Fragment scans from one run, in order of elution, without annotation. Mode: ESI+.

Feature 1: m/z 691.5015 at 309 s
<mz>117.0896 117.9437 138.0951 184.0761 193.0883 332.2151 367.2363 374.2999 483.7099 509.7897 510.3106 524.4145 595.3487 600.9630 631.4556 632.4213 653.8940 654.4342 655.3475 658.5262 659.4971 688.4095 688.4546 688.8979 689.4315 689.4921 689.5211 691.4957</mz>
<intensity>5.7 3.3 3.7 3.4 3.7 3.9 3.3 3.4 3.7 3.6 3.6 4.6 3.6 4.2 3.4 4.6 3.7 5.2 3.7 3.9 3.3 4.6 3.7 3.6 4.4 5.9 9.5 100.0</intensity>

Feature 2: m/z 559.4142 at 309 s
<mz>113.0613 116.0760 146.0620 159.1019 169.0986 177.1060 183.1136 189.1635 195.0932 237.1125 270.2343 277.1736 282.2272 351.3032 441.3047 469.1819 497.8523 504.3333 514.3843 515.3150 556.3236 556.4678 556.5070 556.9066 557.2043 557.3875 557.4315 559.4162</mz>
<intensity>2.8 2.2 2.5 1.9 2.3 1.8 2.4 2.4 1.7 3.3 2.4 1.7 2.5 2.3 2.3 2.7 2.9 2.0 2.2 2.6 3.4 2.0 2.1 2.6 3.2 3.3 2.1 100.0</intensity>

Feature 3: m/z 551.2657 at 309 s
<mz>123.0376 133.0867 139.0743 149.0567 239.1442 261.1109 292.2227 313.0954 313.2023 315.2470 353.1656 361.2412 372.3106 403.1924 407.2224 435.3436 449.2333 465.3905 518.7468 524.2824 531.2861 532.3109 548.3773 548.4606 549.2493 549.3015 549.3770 551.2662</mz>
<intensity>9.6 9.4 9.4 8.5 7.3 8.2 5.8 7.3 7.9 8.2 6.1 11.4 6.7 6.4 6.1 8.5 6.4 6.7 7.9 18.1 6.1 5.8 8.2 9.4 16.4 15.2 25.1 100.0</intensity>

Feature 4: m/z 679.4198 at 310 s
<mz>139.0708 141.0193 190.1146 215.1744 216.1508 244.9672 287.1491 311.1888 337.0990 353.2798 363.2456 365.1357 366.1397 371.2611 456.3283 537.3486 596.2810 619.4025 620.4097 646.4006 666.3223 670.9094 676.3792 676.4955 677.3665 677.4263 677.4761 679.4197</mz>
<intensity>2.3 3.0 2.3 2.7 2.5 2.3 3.2 2.6 10.0 2.5 3.1 17.6 4.5 2.3 2.5 3.7 2.8 4.3 5.8 2.5 2.5 2.4 3.1 3.2 3.9 4.9 12.0 100.0</intensity>

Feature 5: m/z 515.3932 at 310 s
<mz>111.0027 125.0535 163.1096 175.1491 197.0553 201.1602 204.1493 236.9876 239.1542 243.1466 299.1081 341.3026 367.2956 386.2090 405.2977 405.7177 420.3482 443.0096 454.0207 455.3497 473.3230 495.0318 497.4142 503.3578 513.2327 513.3470 515.3934</mz>
<intensity>2.4 2.2 4.3 3.3 2.1 4.9 2.9 2.2 3.4 3.9 3.3 3.3 2.7 2.9 2.6 2.5 3.1 2.2 2.9 3.1 1.8 2.5 2.1 3.3 2.1 4.0 100.0</intensity>

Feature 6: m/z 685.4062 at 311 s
<mz>134.0843 230.1535 256.0641 270.9718 313.2204 314.1929 318.2011 326.1959 337.0926 353.9200 362.2511 369.1497 373.2415 490.6887 502.8846 537.3145 537.3401 537.3742 538.3633 615.4197 641.3876 646.4296 664.9363 681.4498 682.4622 683.3945 683.4897 685.4058</mz>
<intensity>5.3 5.5 6.1 5.3 6.9 4.6 4.8 5.3 5.7 4.8 6.1 4.2 4.4 6.3 6.5 5.0 6.5 8.4 6.7 12.4 4.6 4.6 4.2 6.5 25.4 9.9 13.4 100.0</intensity>

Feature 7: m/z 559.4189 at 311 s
<mz>131.0444 132.0502 133.0954 153.0505 155.0936 186.1382 225.2165 261.1129 301.2072 305.1469 308.2654 338.1085 342.9077 362.0709 381.1998 399.3596 408.1206 432.2350 441.3597 443.4045 539.3392 544.4756 556.3966 556.5709 556.8180 557.2452 557.3427 559.4156</mz>
<intensity>2.7 4.4 3.3 3.3 3.9 3.4 3.9 3.0 3.1 2.7 3.9 3.4 3.0 2.7 2.7 3.4 3.9 3.1 4.4 3.4 2.9 3.4 3.1 3.0 3.3 4.1 15.3 100.0</intensity>

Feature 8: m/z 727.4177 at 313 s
<mz>89.0526 177.1189 201.1607 250.0920 267.1793 288.2063 305.1523 315.1995 325.2156 351.2805 379.1045 395.7534 407.3012 554.7646 599.3755 601.3929 643.4496 667.4017 667.4237 668.3993 669.4479 709.5826 720.4778 723.3845 724.4792 724.5186 725.4778 727.4145</mz>
<intensity>5.1 4.6 3.9 6.0 4.8 3.9 10.4 6.2 4.2 5.6 4.1 4.2 4.6 5.3 4.1 4.1 3.9 6.9 6.9 7.2 3.9 5.1 4.6 4.1 5.3 7.4 21.0 100.0</intensity>

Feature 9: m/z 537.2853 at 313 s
<mz>83.0787 205.1165 206.0953 209.1967 239.1190 242.1185 282.2664 335.1823 345.2037 347.2962 350.2692 384.8276 411.3615 449.2296 449.2714 485.3490 499.6971 508.0325 509.2856 516.4147 517.3868 520.3132 521.3392 535.1346 535.2966 535.3621 535.4048 537.2872</mz>
<intensity>7.1 10.3 11.4 8.3 8.3 8.9 9.1 7.4 9.7 10.3 6.6 8.3 12.9 7.1 8.3 6.9 7.4 7.7 10.6 9.4 10.0 6.6 6.9 10.6 12.0 15.7 6.6 100.0</intensity>

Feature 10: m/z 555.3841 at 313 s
<mz>103.0503 104.0534 131.0455 132.0504 133.0502 133.0815 135.1186 161.1336 191.1789 219.1201 248.1279 267.2290 279.2315 285.2194 293.1800 337.0982 356.0506 387.3249 407.3503 408.3338 409.3374 447.0293 495.3387 519.2925 552.6080 553.3696 553.8671 555.3765</mz>
<intensity>7.8 2.6 100.0 8.9 3.3 2.3 2.2 2.2 4.0 2.2 2.6 2.5 2.6 2.2 2.4 2.7 2.5 4.1 3.7 2.2 2.5 2.2 2.7 3.1 2.7 6.1 4.4 12.1</intensity>

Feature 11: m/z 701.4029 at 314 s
<mz>143.1022 177.1091 186.1386 214.9599 239.1849 278.2190 288.1985 341.2301 361.9452 369.3228 479.2971 519.2731 519.3420 529.3029 535.8834 581.3595 586.9560 639.4836 641.3909 642.3966 643.5988 644.0040 644.0453 684.4742 690.9566 697.4042 698.4120 701.4030</mz>
<intensity>6.8 7.1 6.6 7.3 7.1 5.3 5.3 5.8 7.3 5.8 8.1 6.8 11.1 5.3 6.3 10.1 6.1 7.1 30.6 7.6 5.6 7.6 7.1 7.8 6.6 6.8 8.8 100.0</intensity>

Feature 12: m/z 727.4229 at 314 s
<mz>108.0854 164.9742 191.1762 200.0376 202.1679 210.1144 229.1561 270.1864 277.2231 306.1167 337.1082 349.2877 530.8286 564.3501 567.4576 579.2774 591.8773 592.3954 600.1389 639.2567 667.3922 668.4011 669.4271 703.3952 724.4703 725.1548 725.4639 727.4182</mz>
<intensity>3.6 3.2 1.8 2.4 1.8 3.0 2.6 2.4 2.3 2.1 2.4 2.2 1.9 1.9 2.0 2.2 1.8 2.3 2.1 2.1 6.9 4.5 1.9 2.5 1.9 2.1 5.7 100.0</intensity>

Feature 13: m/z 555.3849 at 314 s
<mz>131.0452 132.0512 170.1125 215.1406 335.2282 379.3403 408.1177 408.3324 437.3460 457.7762 534.3885 553.2541 553.3561 553.8685 555.3817</mz>
<intensity>100.0 7.1 2.0 3.5 2.0 2.5 2.2 2.2 2.0 2.1 2.3 2.1 2.4 3.6 11.5</intensity>

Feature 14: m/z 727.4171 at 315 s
<mz>80.9426 99.0424 171.1091 182.1555 199.1503 217.1128 260.0587 264.1692 365.1552 367.0477 382.2822 391.2724 426.1514 430.2614 441.2710 561.3417 577.3683 597.4732 601.3298 667.3932 668.4062 670.5521 691.4452 710.4750 713.6116 723.8821 725.4818 727.4160</mz>
<intensity>1.9 2.0 1.5 1.7 2.0 1.7 1.5 1.7 1.8 1.5 1.7 2.1 1.5 1.9 1.8 1.9 1.5 1.8 2.7 10.8 1.7 1.7 2.0 2.4 2.1 1.5 4.4 100.0</intensity>

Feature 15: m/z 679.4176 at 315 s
<mz>183.1087 192.1287 211.1427 229.1551 241.0732 248.1780 261.1906 306.1621 337.1009 349.2725 365.1397 437.3388 479.3640 503.3845 519.3447 520.3436 559.3757 580.3849 591.9261 619.4014 620.3877 621.3999 668.2608 675.4820 676.3397 677.4168 677.4852 679.4202</mz>
<intensity>1.5 1.4 2.5 2.7 1.3 1.3 1.7 1.2 4.3 1.3 3.7 1.4 1.3 1.2 2.0 3.1 2.8 1.6 1.6 13.3 2.9 4.2 1.5 1.6 1.2 3.0 11.5 100.0</intensity>

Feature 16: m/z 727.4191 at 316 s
<mz>117.0961 132.0490 184.1275 201.0397 275.2027 297.8722 327.0960 337.1040 385.2405 389.2286 395.2538 411.3616 563.0569 578.2709 613.4073 620.7547 667.3854 668.3774 687.1541 699.4530 707.9492 710.4930 719.3317 724.3372 725.4520 725.5592 725.5997 727.4249</mz>
<intensity>7.2 8.1 6.1 6.9 5.5 6.6 6.9 5.8 6.9 9.2 6.3 13.3 6.3 5.8 7.2 5.8 13.5 5.8 8.4 8.1 6.1 5.8 6.1 6.3 8.6 11.2 8.1 100.0</intensity>

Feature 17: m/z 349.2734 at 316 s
<mz>158.9948 164.9905 179.1444 190.1349 237.1319 273.2151 290.0623 291.2269 317.1471 347.2448 347.2734 349.2723</mz>
<intensity>4.2 5.4 4.0 4.7 4.4 5.2 5.2 4.7 4.7 6.2 6.9 100.0</intensity>

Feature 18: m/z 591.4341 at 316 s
<mz>123.0784 209.1769 260.1275 261.1006 267.2202 338.1138 349.2002 349.2730 371.1519 393.3470 395.0032 411.3642 412.3635 413.2191 413.3705 414.3897 424.3642 429.3644 450.3813 457.2616 541.4735 554.4277 559.2194 577.5363 588.5446 589.3179 589.4286 589.8688</mz>
<intensity>5.0 5.4 6.4 8.0 5.2 8.0 5.9 5.0 5.9 6.1 7.8 96.5 19.1 5.0 13.0 5.4 5.9 10.4 6.8 8.7 6.1 6.4 5.2 8.3 15.3 5.2 100.0 5.7</intensity>

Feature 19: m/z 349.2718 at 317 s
<mz>133.0990 157.9868 177.0557 233.2240 305.1297 327.8884 347.1880 347.2854 349.2726</mz>
<intensity>4.5 6.3 6.6 6.3 5.3 6.1 5.8 5.5 100.0</intensity>

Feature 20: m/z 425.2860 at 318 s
<mz>114.0678 121.0991 123.0377 149.1385 165.0513 173.1265 189.1692 199.1351 215.1802 216.1854 220.0392 227.0356 233.1512 265.1204 287.2343 291.1962 295.2124 311.1128 315.1139 323.2712 352.2400 357.2278 399.3309 406.3386 422.2174 423.2555 423.3473 425.2862</mz>
<intensity>5.8 5.1 5.3 7.2 5.1 5.1 6.7 6.0 5.3 4.4 6.5 5.1 6.0 4.9 4.2 4.9 13.0 4.4 6.7 5.1 6.3 4.4 5.3 8.1 4.9 7.9 9.3 100.0</intensity>

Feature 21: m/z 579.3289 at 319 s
<mz>155.0974 180.9878 186.0089 224.0928 235.0008 237.0501 245.9833 262.9960 263.9977 265.0022 279.2357 293.1081 319.0594 331.1205 337.0659 337.1013 365.1220 375.1231 393.1247 421.2014 449.1938 450.1917 505.2512 523.2673 576.4053 576.4673 577.3693 577.4195</mz>
<intensity>8.9 52.9 10.3 7.9 13.4 31.8 10.0 100.0 7.1 7.4 6.6 15.3 19.5 8.7 10.8 12.4 8.7 15.0 12.1 11.3 62.4 18.7 15.8 19.7 20.0 12.6 8.7 9.2</intensity>

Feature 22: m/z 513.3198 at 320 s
<mz>142.0068 142.0237 173.0782 173.0988 189.1623 200.0797 221.0720 237.1436 270.2053 333.2151 335.2571 335.3246 341.2596 349.3239 370.4134 443.2816 455.3414 457.3736 476.3842 477.3285 492.4144 494.3961 496.6849 497.3142 511.1825 511.2980 511.3826 513.3201</mz>
<intensity>5.4 27.1 3.4 3.5 4.4 3.2 3.2 3.5 3.9 4.5 3.2 3.5 4.7 4.5 5.2 3.0 3.2 3.2 4.5 6.1 3.7 3.5 3.7 4.5 4.0 8.6 5.9 100.0</intensity>

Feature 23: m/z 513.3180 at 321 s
<mz>142.0217 151.0638 163.0603 166.9407 167.0560 226.8895 233.1858 235.9632 239.1915 243.9408 263.9224 273.2527 277.2110 284.1313 316.2141 321.2408 369.2394 369.3128 369.3631 370.3678 460.2049 475.3907 479.2117 494.3964 495.3785 511.3425 513.3214</mz>
<intensity>33.8 6.2 4.8 5.5 5.5 5.2 7.9 6.0 5.5 4.8 5.0 6.0 4.8 5.7 4.8 4.8 4.0 4.5 6.4 5.5 4.0 6.4 4.0 6.0 3.8 11.9 100.0</intensity>

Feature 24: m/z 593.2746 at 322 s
<mz>83.0857 127.0699 133.0772 156.0658 174.1126 278.9789 279.2286 295.2299 321.2419 323.1865 375.3214 383.8176 393.3794 401.3388 413.7577 425.3259 506.2145 513.2846 533.2471 534.3151 552.3425 557.4370 565.1907 590.3663 590.4269 591.6611 591.7516 593.2808</mz>
<intensity>6.8 4.2 4.5 4.3 5.4 4.3 4.2 6.1 4.3 4.0 4.5 5.0 5.0 4.5 4.3 4.3 6.1 4.5 5.0 4.0 4.2 4.3 4.7 9.0 4.0 4.9 4.2 100.0</intensity>

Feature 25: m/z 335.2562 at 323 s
<mz>119.0827 140.0921 149.0538 151.0945 173.0092 178.0941 203.1766 246.9220 276.8734 313.8842 333.1353 333.1648 333.2000 335.2543</mz>
<intensity>9.4 9.4 11.8 10.4 9.0 17.9 10.9 13.7 8.0 9.9 18.4 8.0 9.0 100.0</intensity>

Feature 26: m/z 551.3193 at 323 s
<mz>131.0464 131.0759 139.1117 150.0903 215.0995 224.0544 229.0504 234.0916 242.1093 266.2173 286.0139 298.3479 319.1279 341.2110 365.2672 410.3399 437.1829 449.2111 451.3518 453.4032 466.3629 477.2657 478.2255 479.3980 539.2239 548.4297 549.3284 551.3156</mz>
<intensity>6.3 7.1 5.6 5.1 5.8 4.9 6.1 5.8 5.4 5.4 6.8 5.6 5.4 5.1 4.9 5.1 8.3 5.4 4.9 4.9 4.9 7.8 5.4 5.4 5.8 7.3 9.2 100.0</intensity>

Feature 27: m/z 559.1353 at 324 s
<mz>81.0621 98.0477 133.0753 140.8959 171.0972 215.1279 225.0533 227.1645 287.0074 291.2144 301.0551 317.2179 317.2457 347.2842 355.1826 357.0741 373.0966 378.7291 390.3087 405.1334 421.3847 520.2484 545.4056 556.3375 556.4297 557.3881 557.4572 559.1287</mz>
<intensity>6.0 3.7 4.0 3.4 5.5 3.5 6.8 3.4 4.2 5.3 4.3 5.0 3.7 5.8 3.9 4.3 11.3 5.3 4.3 3.5 4.2 5.8 4.2 3.5 6.4 13.4 11.4 100.0</intensity>

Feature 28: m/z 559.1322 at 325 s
<mz>105.0629 111.0733 142.9551 205.1164 223.0545 224.0543 225.0088 225.0604 227.1501 228.0409 286.0096 301.0535 311.2067 357.0681 358.0703 359.0611 363.1181 372.1002 373.0957 374.0943 399.3290 478.3570 496.3791 503.4146 546.2692 556.4833 557.3772 559.1317</mz>
<intensity>1.7 1.7 1.5 2.3 1.7 2.6 1.4 4.7 1.9 1.3 1.7 1.5 1.6 2.4 1.5 1.7 1.4 3.0 5.3 2.8 1.5 1.8 1.6 1.4 1.4 1.4 3.6 100.0</intensity>

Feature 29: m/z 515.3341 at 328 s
<mz>123.1094 235.2044 277.2204 297.9955 349.1748 358.9771 401.3169 455.3273 473.0564 476.3188 482.3554 485.2509 495.3202 495.3687 496.4257 508.0011 508.6909 511.7508 512.3012 512.3606 513.3187 513.3578 513.4704 515.3364</mz>
<intensity>1.4 1.0 1.0 1.5 1.3 1.1 1.4 1.2 0.9 1.2 1.1 1.1 1.0 1.0 0.8 0.8 0.8 1.1 2.6 1.0 0.8 2.0 1.6 100.0</intensity>

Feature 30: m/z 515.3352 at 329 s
<mz>90.9725 98.9141 105.0225 141.0884 144.0259 183.0582 197.0706 227.1392 241.1666 251.0248 263.1268 268.9648 279.2288 299.1823 339.2213 348.2297 355.2663 363.2894 367.3718 473.3501 477.3413 479.4216 487.0849 512.2939 513.1794 513.2664 513.3760 515.3338</mz>
<intensity>0.8 0.7 0.9 0.7 1.0 0.9 1.1 0.8 0.6 1.2 0.9 0.6 0.8 0.8 0.7 0.7 0.8 1.2 1.0 0.7 2.3 0.9 0.9 1.4 1.2 1.1 1.6 100.0</intensity>

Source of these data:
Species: Homo sapiens
Acquired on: maXis
Study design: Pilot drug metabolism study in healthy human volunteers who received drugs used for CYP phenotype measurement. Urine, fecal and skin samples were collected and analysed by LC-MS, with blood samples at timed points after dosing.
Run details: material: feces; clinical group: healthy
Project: DrugMetabolism
Tags: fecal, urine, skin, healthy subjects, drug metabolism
